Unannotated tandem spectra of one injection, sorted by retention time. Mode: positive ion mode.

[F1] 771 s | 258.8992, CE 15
221.116/617
218.194/794
217.106/764
186.102/500
179.117/588
177.104/999
177.067/647
174.130/470
158.070/412
143.084/441
135.094/412
134.096/412
131.058/441
120.057/705
112.959/558

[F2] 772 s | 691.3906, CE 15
677.231/461
556.356/436
542.787/538
498.757/538
455.838/512
352.898/743
352.814/897
337.843/410
311.293/461
287.078/845
286.946/511
270.874/897
234.891/487
234.814/769
185.114/897
158.986/461
139.075/999

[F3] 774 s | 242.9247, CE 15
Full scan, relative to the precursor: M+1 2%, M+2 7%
226.134/431
226.072/999
214.155/353
214.105/392
200.112/548
195.030/509
187.136/999
182.099/548
175.113/372
164.092/353
162.116/390
161.105/392
160.004/450
159.104/294
130.068/999
129.068/313
124.088/353
105.047/372

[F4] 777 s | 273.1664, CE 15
273.169/693
273.163/915
262.904/406
249.065/343
237.005/312
214.140/437
214.098/999
205.174/406
202.104/484
197.080/406
176.787/328
176.107/359
174.997/657
170.982/500
117.070/312
109.079/453
107.059/810
104.055/405

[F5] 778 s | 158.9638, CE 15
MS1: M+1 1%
146.073/999
145.073/269
143.070/557
128.062/343
116.046/500
115.057/711
107.076/365

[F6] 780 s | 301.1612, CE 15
271.100/901
259.214/999
247.121/463
244.172/804
220.135/414
218.079/560
217.132/609
214.163/390
212.231/439
191.049/414
180.182/457
177.138/556
159.089/390
156.084/877
125.082/560

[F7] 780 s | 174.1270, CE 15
162.098/259
161.094/999
157.088/574
150.087/351
149.036/574
148.088/462
135.090/888
134.911/629
132.083/407
130.066/740
129.046/647
121.086/684
118.068/330

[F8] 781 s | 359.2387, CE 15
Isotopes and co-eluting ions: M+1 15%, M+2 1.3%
359.240/999
352.131/67
351.423/98
346.693/71
333.881/100
330.762/62
329.130/136
315.178/82
298.109/89
269.090/65
213.054/78
199.059/62
187.059/67
182.153/62
173.956/76
157.170/76
156.189/100
142.917/60

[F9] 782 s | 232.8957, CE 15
222.028/490
201.103/545
201.048/400
194.948/636
192.076/908
177.137/272
177.116/545
176.118/509
174.129/454
166.895/272
152.118/345
151.113/490
148.099/400
134.095/453
132.080/908
131.067/999
122.094/306
122.066/309

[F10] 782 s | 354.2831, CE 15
349.128/288
324.324/577
314.199/327
313.209/826
288.107/538
283.208/384
250.968/327
230.138/710
212.961/307
159.066/423
155.084/423
148.089/403
136.051/653
109.074/346
103.076/999

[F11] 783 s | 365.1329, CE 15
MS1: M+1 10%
365.138/395
339.071/395
301.127/874
255.212/354
229.131/291
228.270/354
174.128/999
138.056/874
137.940/978

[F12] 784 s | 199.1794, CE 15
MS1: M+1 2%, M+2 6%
186.124/508
175.098/359
161.107/717
161.084/359
159.080/408
154.065/973
150.065/717
147.076/794
123.079/487
120.067/999
114.067/487

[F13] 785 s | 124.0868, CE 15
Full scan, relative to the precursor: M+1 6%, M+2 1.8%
124.087/999
120.943/188
119.968/247
115.896/185
112.852/294
109.038/292
103.920/165

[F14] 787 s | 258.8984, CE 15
244.144/327
242.101/347
232.204/715
204.148/388
200.109/327
179.118/592
172.113/999
166.131/531
164.117/367
158.085/286
144.028/531
137.093/429
131.087/408
125.097/592
122.073/878

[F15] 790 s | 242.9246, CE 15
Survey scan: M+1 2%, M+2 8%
206.114/577
205.841/435
205.816/384
204.126/435
202.096/999
195.888/525
171.107/807
169.790/397
158.824/538
158.095/487
142.885/500
124.085/615
122.071/410
120.078/394
116.009/384
115.961/448
115.052/384
113.141/410

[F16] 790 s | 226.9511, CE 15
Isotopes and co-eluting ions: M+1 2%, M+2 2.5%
225.100/266
213.099/389
213.090/209
212.108/188
199.827/266
184.110/275
184.099/522
172.113/304
172.097/199
172.086/247
171.100/228
168.046/264
158.073/266
148.096/198
148.086/999
144.071/237
122.070/188
107.062/351

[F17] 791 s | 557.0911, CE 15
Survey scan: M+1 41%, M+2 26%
557.090/999
539.690/68
472.421/281
471.298/109
419.037/68
417.423/71
405.749/56
362.317/86
294.237/68
285.837/59
226.957/169
216.839/83
185.962/103
162.898/92
158.964/174
158.104/83
148.935/86
112.894/59

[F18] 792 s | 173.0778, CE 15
161.108/999
158.100/588
158.095/881
156.079/470
148.087/411
148.074/764
142.054/411
117.056/676
109.075/764

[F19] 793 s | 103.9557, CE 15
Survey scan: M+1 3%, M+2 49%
100.045/999

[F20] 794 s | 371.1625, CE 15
371.160/999
355.066/517
329.967/655
329.226/327
317.053/241
314.279/344
291.141/396
285.005/362
269.146/241
260.903/241
250.969/327
242.225/431
232.086/362
214.099/534
202.002/517
191.080/344
175.068/947
120.083/323

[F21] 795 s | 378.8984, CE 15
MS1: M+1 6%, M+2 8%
376.790/228
339.157/999
319.040/394
282.995/123
255.122/359
249.183/166
242.847/158
199.106/131
189.075/131
184.877/219
175.105/210
171.063/244
107.062/307
106.948/237

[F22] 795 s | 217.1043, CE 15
217.103/999
201.105/943
192.881/611
175.102/860
171.088/774
169.995/611
162.044/472
159.120/583
150.100/721
147.090/555
146.082/694
135.067/389
123.075/416
121.074/611
103.053/389

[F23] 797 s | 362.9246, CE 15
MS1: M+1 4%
340.681/549
340.243/577
320.789/549
302.881/999
297.690/774
291.048/577
278.823/591
276.062/633
264.955/886
262.042/591
242.763/605
239.203/577
222.770/633
214.861/520
191.829/577
162.888/563
145.066/549
108.030/577

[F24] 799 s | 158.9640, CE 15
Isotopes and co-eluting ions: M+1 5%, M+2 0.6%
146.097/999
145.052/466
144.073/923
131.073/566
116.056/565

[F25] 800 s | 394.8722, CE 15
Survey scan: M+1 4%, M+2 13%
380.348/418
377.174/370
315.070/310
296.146/361
294.188/358
271.171/394
262.928/310
255.121/406
231.125/455
231.118/455
230.145/585
227.205/561
213.113/430
190.120/466
177.930/358
157.072/287
148.088/999
104.049/287

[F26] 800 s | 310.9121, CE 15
271.169/487
254.139/600
230.139/386
214.115/235
213.114/799
212.118/390
190.113/222
189.115/858
189.110/552
173.111/189
172.090/560
152.083/189
148.086/999
147.090/189
133.076/185
131.061/264
124.086/603
107.061/487

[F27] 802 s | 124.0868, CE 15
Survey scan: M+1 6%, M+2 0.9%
121.162/999
120.061/348
118.955/342
115.891/304
112.915/434
110.936/413
110.037/434
104.996/326
103.979/521
100.975/647

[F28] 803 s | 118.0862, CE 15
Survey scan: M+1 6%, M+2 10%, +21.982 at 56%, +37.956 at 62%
100.515/999

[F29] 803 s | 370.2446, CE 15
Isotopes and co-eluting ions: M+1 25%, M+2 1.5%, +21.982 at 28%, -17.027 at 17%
350.930/316
345.736/290
340.751/376
317.823/341
277.787/307
275.840/316
274.830/333
246.819/307
243.820/512
215.870/393
214.918/461
212.828/333
200.887/999
170.928/559
140.917/631
139.888/307
124.900/400
124.090/470

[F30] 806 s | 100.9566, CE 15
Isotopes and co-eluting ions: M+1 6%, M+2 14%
101.021/999

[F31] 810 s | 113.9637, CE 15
111.006/999
110.290/937
105.945/937

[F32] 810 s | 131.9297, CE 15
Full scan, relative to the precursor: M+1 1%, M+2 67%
124.962/999

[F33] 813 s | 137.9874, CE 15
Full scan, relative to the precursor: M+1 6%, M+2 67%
135.052/538
129.060/999
125.045/423
121.943/577
120.158/384
118.067/423
111.133/288
106.089/302

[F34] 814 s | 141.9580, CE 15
128.393/999
117.068/759

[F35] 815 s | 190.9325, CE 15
138.067/325
135.042/127
132.034/999
130.065/309
112.964/214
107.958/119

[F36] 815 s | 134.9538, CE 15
119.063/676
108.043/999

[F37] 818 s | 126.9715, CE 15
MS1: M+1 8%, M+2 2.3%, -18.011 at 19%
121.060/759
119.083/759
103.881/999
101.129/879

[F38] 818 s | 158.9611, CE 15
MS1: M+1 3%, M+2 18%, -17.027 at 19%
135.091/999
124.079/599
121.956/599
119.957/400

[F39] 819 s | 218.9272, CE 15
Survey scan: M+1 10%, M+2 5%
209.873/291
192.869/156
187.211/999
177.048/130
174.053/139
145.099/70
143.943/113
143.073/212
142.146/65
138.964/78
137.966/65
136.963/87
122.957/70
120.954/209
118.920/139
116.926/82
114.960/91
111.891/82

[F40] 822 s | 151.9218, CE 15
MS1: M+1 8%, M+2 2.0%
132.703/215
117.523/160
113.968/365
113.962/999
107.048/255

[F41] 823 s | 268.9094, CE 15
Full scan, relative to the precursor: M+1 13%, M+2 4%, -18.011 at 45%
263.791/284
212.079/245
201.863/235
193.099/255
191.875/284
190.864/411
172.082/343
168.928/519
167.916/343
166.931/538
155.858/353
149.921/264
149.906/999
148.919/253
132.907/319
127.864/401
116.931/272
116.060/323

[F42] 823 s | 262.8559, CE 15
248.209/82
239.989/79
234.833/85
209.873/70
206.920/73
200.940/86
184.880/89
169.933/116
160.885/82
153.913/119
151.922/358
150.912/166
149.905/153
137.874/86
135.907/86
133.913/999
133.901/232
130.051/67

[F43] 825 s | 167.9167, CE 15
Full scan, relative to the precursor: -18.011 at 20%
150.086/999
145.939/999
113.961/827
112.956/654
112.953/793
108.961/892
100.962/551
100.110/896

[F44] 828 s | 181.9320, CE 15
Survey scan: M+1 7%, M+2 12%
132.596/789
124.048/999

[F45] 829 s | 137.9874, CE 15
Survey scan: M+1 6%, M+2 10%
133.483/999
125.888/513
117.532/513
112.955/702
108.806/432
105.410/378

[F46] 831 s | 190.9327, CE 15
173.889/476
168.924/476
149.903/404
129.936/619
118.066/490
113.954/357
109.958/452
107.050/999

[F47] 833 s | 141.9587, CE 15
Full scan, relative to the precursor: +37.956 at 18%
132.053/999
128.991/785
119.046/500
100.139/404

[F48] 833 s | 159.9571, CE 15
125.059/466
122.006/766
119.087/733
115.955/999

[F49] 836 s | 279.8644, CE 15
265.799/138
209.877/158
202.052/131
201.048/999
196.915/165
194.923/172
177.901/158
173.048/152
172.903/158
170.873/165
169.911/179
153.864/179
153.068/269
152.922/152
144.865/227
132.905/295
131.060/124
106.067/310

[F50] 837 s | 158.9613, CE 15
151.914/682
136.039/999
133.982/414
131.162/828
131.062/926
114.964/432

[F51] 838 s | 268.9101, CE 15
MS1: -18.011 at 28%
256.242/287
244.940/512
230.228/961
212.949/337
208.875/412
187.882/537
186.885/275
185.888/350
174.130/400
168.890/325
168.867/312
158.924/999
151.920/275
149.910/312
148.924/512
139.965/262
133.910/285
132.928/587

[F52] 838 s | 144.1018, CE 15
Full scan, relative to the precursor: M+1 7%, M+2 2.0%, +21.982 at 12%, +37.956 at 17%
144.105/647
128.047/445
119.047/334
103.955/371
102.955/352
102.012/999

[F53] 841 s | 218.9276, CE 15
213.953/437
211.076/666
197.905/812
187.874/541
182.965/895
175.909/833
175.200/479
158.205/624
148.924/541
148.908/416
145.109/416
141.904/978
139.928/999
136.930/708
136.921/458
135.882/496
120.146/413
118.921/978

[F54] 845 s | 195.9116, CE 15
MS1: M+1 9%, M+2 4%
189.033/319
183.845/617
174.790/638
165.897/319
161.809/999
148.957/404
147.071/377
143.013/319
139.063/404
137.135/319
127.859/439
121.039/425
116.929/421
110.856/446

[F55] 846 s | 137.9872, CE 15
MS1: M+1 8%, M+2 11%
124.432/726
122.507/999
113.040/862
109.099/862

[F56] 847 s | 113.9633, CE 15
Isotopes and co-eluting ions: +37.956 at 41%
111.335/999

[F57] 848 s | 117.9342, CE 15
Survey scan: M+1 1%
118.086/999

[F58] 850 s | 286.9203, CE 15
268.935/156
229.870/260
227.929/312
227.891/181
212.871/394
211.877/242
211.870/507
210.875/253
209.875/999
209.867/160
192.869/312
187.974/171
164.922/208
162.837/216
156.891/186
151.910/171
145.840/193
125.058/208

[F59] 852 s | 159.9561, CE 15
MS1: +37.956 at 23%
153.864/409
116.046/379
106.852/393
105.986/999
102.895/517

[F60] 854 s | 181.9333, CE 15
173.453/999
135.701/708
118.206/791

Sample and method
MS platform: Waters SYNAPT G2-S
